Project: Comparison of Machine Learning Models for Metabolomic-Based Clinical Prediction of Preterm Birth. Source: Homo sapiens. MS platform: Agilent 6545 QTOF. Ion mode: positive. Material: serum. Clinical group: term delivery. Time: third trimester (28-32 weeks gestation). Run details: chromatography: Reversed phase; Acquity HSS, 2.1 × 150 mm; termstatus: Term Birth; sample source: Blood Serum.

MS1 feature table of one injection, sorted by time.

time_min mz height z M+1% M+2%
12.68 247.166 4.3e2 - - -
12.70 185.989 3.0e2 - - -
12.70 145.985 3.1e2 - - -
12.70 369.427 3.0e2 - - -
12.71 205.927 3.3e2 - - -
12.72 536.612 6.1e2 - - -
12.72 254.248 3.1e2 - - -
12.73 90.976 3.7e2 - - -
12.74 365.178 4.7e2 - - -
12.74 708.509 3.7e2 - - -
12.75 164.902 3.7e2 - - -
12.75 184.888 3.2e2 - - -
12.77 247.166 3.8e2 - - -
12.79 431.383 5.5e2 - - -
12.81 254.247 3.1e2 - - -
12.82 145.985 2.7e2 - - -
12.83 85.940 3.3e2 - - -
12.84 115.964 3.2e2 - - -
12.88 114.956 3.6e2 - - -
12.88 469.388 5.4e2 - - -
12.88 85.940 3.7e2 - - -
12.89 492.372 4.5e2 - - -
12.93 521.418 3.0e2 - - -
12.93 254.247 3.3e2 - - -
12.94 559.131 4.3e2 - - -
12.94 424.281 5.0e2 - - -
12.95 535.333 4.1e2 - - -
12.95 140.069 1.0e3 - - -
12.95 266.173 8.5e2 - - -
12.95 476.295 5.5e2 - - -
12.95 685.434 4.2e2 - - -
12.96 250.178 7.4e2 - - -
12.96 559.394 7.3e2 - - -
12.96 605.376 3.8e2 - - -
12.96 288.154 3.7e2 - - -
12.96 343.221 3.5e2 - - -
12.96 509.343 2.8e2 - - -
12.96 489.354 8.5e2 - - -
12.96 541.385 4.9e2 - - -
12.96 517.128 4.3e2 - - -
12.96 301.211 4.0e2 - - -
12.96 379.916 2.8e2 - - -
12.97 401.136 5.7e2 - - -
12.97 493.324 4.4e2 - - -
12.97 362.925 4.3e2 - - -
12.97 675.378 4.1e2 - - -
12.97 511.336 3.8e2 - - -
12.97 279.229 3.7e2 - - -
12.97 535.394 3.2e2 - - -
12.97 80.947 2.7e2 - - -
12.98 515.369 8.3e2 - - -
12.98 107.966 7.1e2 - - -
12.98 218.920 3.0e2 - - -
12.98 437.192 8.8e2 - - -
12.98 216.922 8.4e2 - - -
12.98 449.141 6.7e2 - - -
12.98 537.351 3.9e2 - - -
12.98 586.502 3.6e2 - - -
12.98 369.194 2.8e2 - - -
12.99 294.939 6.3e2 - - -
12.99 490.356 2.6e2 - - -
12.99 727.362 3.0e2 - - -
12.99 397.182 2.6e2 - - -
12.99 451.137 2.5e2 - - -
13.00 659.374 4.0e2 - - -
13.00 156.100 2.7e2 - - -
13.00 441.296 3.8e2 - - -
13.01 387.247 4.1e2 - - -
13.01 341.156 2.8e2 - - -
13.02 447.903 3.2e2 - - -
13.02 313.166 2.8e2 - - -
13.04 354.193 3.5e2 - - -
13.06 105.953 4.7e2 - - -
13.06 352.897 3.7e2 - - -
13.06 269.208 3.3e2 - - -
13.06 338.341 2.9e2 - - -
13.06 140.995 5.7e2 - - -
13.06 139.988 4.9e2 - - -
13.06 514.445 3.6e2 - - -
13.06 429.404 3.3e2 - - -
13.06 586.502 2.7e2 - - -
13.07 708.510 4.2e2 - - -
13.07 130.159 3.6e2 - - -
13.07 247.166 3.3e2 - - -
13.07 205.927 3.2e2 - - -
13.07 145.955 4.7e2 - - -
13.07 100.957 3.7e2 - - -
13.08 90.507 3.5e2 - - -
13.08 284.909 3.1e2 - - -
13.09 126.967 2.9e2 - - -
13.10 489.355 3.8e2 - - -
13.10 311.146 2.8e2 - - -
13.11 140.069 1.1e3 - - -
13.11 513.351 8.6e2 - - -
13.11 615.458 4.2e2 - - -
13.11 523.359 4.1e2 - - -
13.12 535.396 9.9e2 - - -
13.12 557.378 4.3e2 - - -
13.12 425.359 4.2e2 - - -
13.12 589.443 3.8e2 - - -
13.12 617.473 3.6e2 - - -
13.12 607.390 9.7e2 1 43 -
13.12 266.172 5.6e2 - - -
13.12 685.433 3.3e2 - - -
13.13 463.375 3.6e2 - - -
13.13 441.296 3.5e2 - - -
13.14 381.212 6.2e2 - - -
13.14 586.503 4.0e2 - - -
13.14 383.206 4.0e2 - - -
13.14 514.445 3.0e2 - - -
13.15 407.169 5.4e2 - - -
13.15 254.247 3.9e2 - - -
13.15 243.941 9.4e2 - - -
13.16 339.181 1.0e3 - - -
13.16 341.177 3.4e2 - - -
13.16 80.948 2.6e2 - - -
13.16 382.204 1.0e3 - - -
13.16 269.209 2.6e2 - - -
13.17 311.146 2.9e2 - - -
13.20 460.268 5.7e2 - - -
13.20 494.566 2.7e2 - - -
13.20 708.510 4.5e2 - - -
13.20 247.166 3.3e2 - - -
13.21 504.322 3.7e2 - - -
13.22 145.985 2.7e2 - - -
13.22 101.071 2.5e2 - - -
13.23 388.211 4.0e2 - - -
13.25 105.953 7.4e2 - - -
13.25 337.104 3.2e2 - - -
13.27 352.896 2.5e2 - - -
13.28 84.946 3.4e2 - - -
13.29 205.928 3.7e2 - - -
13.30 164.902 3.5e2 - - -
13.30 494.564 3.2e2 - - -
13.31 145.985 2.4e2 - - -
13.31 430.912 6.1e2 - - -
13.33 128.963 2.9e2 - - -
13.34 409.235 3.9e2 - - -
13.35 437.192 4.1e2 - - -
13.35 352.897 3.2e2 - - -
13.35 188.978 3.0e2 - - -
13.36 414.326 4.7e2 - - -
13.36 101.071 3.5e2 - - -
13.38 563.427 3.6e2 - - -
13.38 269.208 3.5e2 - - -
13.38 362.926 2.8e2 - - -
13.39 145.985 3.1e2 - - -
13.39 122.097 5.1e2 - - -
13.39 311.146 3.3e2 - - -
13.39 205.927 2.9e2 - - -
13.41 69.994 3.0e2 - - -
13.46 164.902 3.5e2 - - -
13.46 352.896 2.8e2 - - -
13.47 409.235 6.2e2 - - -
13.48 90.976 4.3e2 - - -
13.50 205.928 2.8e2 - - -
13.51 101.071 2.9e2 - - -
13.54 145.985 2.8e2 - - -
13.55 185.989 4.2e2 - - -
13.56 180.138 4.8e2 - - -
13.56 117.959 3.0e2 - - -
13.57 247.166 3.4e2 - - -
13.58 145.985 3.3e2 - - -
13.58 187.984 2.5e2 - - -
13.60 240.232 2.5e2 - - -
13.63 118.086 2.7e2 - - -
13.65 494.565 5.1e2 - - -
13.67 298.346 2.5e2 - - -
13.68 164.902 3.5e2 - - -
13.72 274.273 3.3e2 - - -
13.72 365.135 1.0e3 - - -
13.73 352.897 3.1e2 - - -
13.76 145.985 3.1e2 - - -
13.77 337.104 3.5e2 - - -
13.78 205.927 3.0e2 - - -
13.79 101.071 3.4e2 - - -
13.80 116.952 3.9e2 - - -
13.80 117.959 3.6e2 - - -
13.82 247.167 3.4e2 - - -
13.83 437.192 3.4e2 - - -
13.84 125.973 2.4e2 - - -
13.85 117.960 3.5e2 - - -
13.86 298.346 2.9e2 - - -
13.86 254.247 3.8e2 - - -
13.87 269.208 2.9e2 - - -
13.88 113.947 2.9e2 - - -
13.88 286.906 5.1e2 - - -
13.90 352.897 2.7e2 - - -
13.90 388.211 2.7e2 - - -
13.94 57.934 2.5e2 - - -
13.95 352.896 3.0e2 - - -
13.95 130.159 4.5e2 - - -
13.95 113.948 2.7e2 - - -
13.96 133.930 3.2e2 - - -
13.96 201.976 3.9e2 - - -
13.97 245.880 6.9e2 - - -
13.97 633.148 4.5e2 - - -
13.97 269.207 2.9e2 - - -
13.97 282.278 2.5e2 - - -
13.98 247.167 2.9e2 - - -
14.00 75.945 3.1e2 - - -
14.01 101.071 2.9e2 - - -
14.01 147.952 3.6e2 - - -
14.01 164.902 2.9e2 - - -
14.02 522.596 1.1e3 - - -
14.04 268.263 2.6e2 - - -
14.04 125.972 2.6e2 - - -
14.05 247.166 3.1e2 - - -
14.05 205.927 2.4e2 - - -
14.06 352.897 3.0e2 - - -
14.07 90.976 4.4e2 - - -
14.07 437.192 3.5e2 - - -
14.07 477.172 3.0e2 - - -
14.07 617.474 9.2e2 1 36 -
14.07 384.220 4.6e2 - - -
14.07 64.015 3.1e2 - - -
14.08 341.198 7.1e2 - - -
14.08 542.476 7.0e2 - - -
14.08 427.244 5.6e2 - - -
14.08 409.185 3.3e2 - - -
14.08 640.548 3.1e2 - - -
14.09 450.211 5.7e2 - - -
14.09 382.224 9.2e2 - - -
14.09 164.902 3.0e2 - - -
14.10 708.510 4.7e2 - - -
14.11 274.274 5.2e2 - - -
14.11 388.211 3.2e2 - - -
14.11 133.930 4.3e2 - - -
14.12 116.972 3.9e2 - - -
14.12 240.233 2.9e2 - - -
14.13 113.947 3.2e2 - - -
14.13 57.934 3.0e2 - - -
14.15 145.985 3.3e2 - - -
14.17 75.945 3.8e2 - - -
14.21 306.894 2.8e2 - - -
14.23 70.991 3.5e2 - - -
14.24 75.945 3.6e2 - - -
14.24 311.146 3.0e2 - - -
14.25 205.928 3.0e2 - - -
14.25 523.599 4.8e2 - - -
14.25 147.952 4.3e2 - - -
14.29 164.902 3.4e2 - - -
14.29 338.341 3.2e2 - - -
14.31 274.274 4.7e2 - - -
14.31 337.104 3.6e2 - - -
14.36 247.166 3.5e2 - - -
14.39 436.341 7.0e2 - - -
14.42 124.087 9.5e2 - - -
14.45 164.901 3.5e2 - - -
14.47 269.208 3.5e2 - - -
14.47 337.104 2.8e2 - - -
14.49 145.985 3.8e2 - - -
14.51 306.894 3.7e2 - - -
14.52 240.233 3.1e2 - - -
14.56 585.269 8.0e2 1 38 -
14.57 205.927 2.6e2 - - -
14.59 252.972 3.5e2 - - -
14.60 240.232 2.8e2 - - -
14.63 282.279 3.0e2 - - -
14.63 268.263 2.7e2 - - -
14.64 388.211 3.1e2 - - -
14.65 145.985 3.6e2 - - -
14.65 246.881 2.8e2 - - -
14.66 708.509 3.4e2 - - -
14.68 247.877 3.7e2 - - -
14.68 118.086 4.4e2 - - -
14.69 116.972 4.8e2 - - -
14.70 287.907 3.2e2 - - -
14.70 296.295 3.4e2 - - -
14.72 205.968 2.6e2 - - -
14.73 70.495 5.2e2 - - -
14.73 190.978 3.2e2 - - -
14.73 188.978 1.0e3 - - -
14.73 285.911 6.4e2 - - -
14.73 162.945 4.8e2 - - -
14.74 174.957 8.7e2 - - -
14.74 246.881 4.1e2 - - -
14.74 127.971 3.4e2 - - -
14.74 128.963 9.5e2 - - -
14.74 125.972 5.9e2 - - -
14.74 86.941 4.5e2 - - -
14.74 74.938 4.0e2 - - -
14.74 215.889 3.4e2 - - -
14.74 93.503 3.4e2 - - -
14.75 116.952 1.1e3 - - -
14.75 113.947 6.5e2 - - -
14.75 176.953 6.4e2 - - -
14.75 71.990 4.9e2 - - -
14.75 140.975 3.5e2 - - -
14.75 203.931 3.1e2 - - -
14.75 288.903 2.7e2 - - -
14.75 453.783 2.4e2 - - -
14.75 111.020 1.1e3 - - -
14.75 87.936 9.6e2 - - -
14.75 135.926 7.7e2 - - -
14.75 138.980 7.7e2 - - -
14.75 75.945 6.2e2 - - -
14.75 57.934 6.1e2 - - -
14.75 112.018 5.8e2 - - -
14.75 165.991 3.7e2 - - -
14.75 241.889 3.0e2 - - -
14.76 133.930 1.1e3 - - -
14.76 244.885 7.8e2 - - -
14.76 494.810 3.4e2 - - -
14.76 92.006 7.8e2 - - -
14.76 147.952 5.8e2 - - -
14.76 146.956 3.5e2 - - -
14.76 71.492 2.9e2 - - -
14.76 125.072 2.3e2 - - -
14.77 117.959 1.1e3 - - -
14.77 78.999 7.3e2 - - -
14.77 115.942 3.0e2 - - -
14.79 102.954 5.8e2 - - -
14.80 252.973 5.2e2 - - -
14.80 423.250 4.2e2 - - -
14.81 281.247 8.1e2 - - -
14.83 294.939 3.2e2 - - -
14.84 415.210 2.7e2 - - -
14.89 614.534 3.5e2 - - -
14.90 317.268 4.6e2 - - -
14.90 620.493 3.0e2 - - -
14.91 655.424 3.6e2 - - -
14.92 619.489 7.4e2 - - -
14.93 653.427 7.8e2 1 48 -
14.96 395.219 4.6e2 - - -
14.97 294.938 3.0e2 - - -
14.99 380.209 3.0e2 - - -
15.06 294.939 3.7e2 - - -
15.12 294.938 3.8e2 - - -
15.13 430.912 3.5e2 - - -
15.34 294.938 2.8e2 - - -
15.34 925.014 3.1e2 - - -
15.45 925.014 2.8e2 - - -
15.59 143.033 2.6e2 - - -
15.76 143.033 2.8e2 - - -
15.79 925.013 3.5e2 - - -
15.89 925.015 2.9e2 - - -
16.19 430.912 2.7e2 - - -
16.32 925.014 3.2e2 - - -
16.51 925.015 3.4e2 - - -
16.54 294.938 2.8e2 - - -
16.62 430.912 3.0e2 - - -
16.66 143.033 2.8e2 - - -
16.75 430.912 2.7e2 - - -
16.85 143.033 3.2e2 - - -
16.91 925.014 3.1e2 - - -
17.01 430.912 2.6e2 - - -
17.09 143.033 3.7e2 - - -
17.21 430.912 3.3e2 - - -
17.26 294.939 3.2e2 - - -
17.34 925.015 2.5e2 - - -
17.36 430.911 2.8e2 - - -
17.39 294.938 2.9e2 - - -
17.42 143.032 3.6e2 - - -
17.48 925.015 2.9e2 - - -
17.53 959.961 4.7e2 - - -
17.54 143.033 2.9e2 - - -
17.69 430.911 2.7e2 - - -
17.73 925.013 3.3e2 - - -
17.93 430.912 2.6e2 - - -
17.94 338.340 2.5e2 - - -
18.03 925.015 3.5e2 - - -
18.07 430.912 3.2e2 - - -
18.16 925.015 2.7e2 - - -
18.26 925.013 3.0e2 - - -
18.40 294.939 2.4e2 - - -
18.40 430.912 2.9e2 - - -
18.43 925.013 3.1e2 - - -
18.70 925.013 2.8e2 - - -
18.87 143.033 2.6e2 - - -
18.90 430.912 3.5e2 - - -
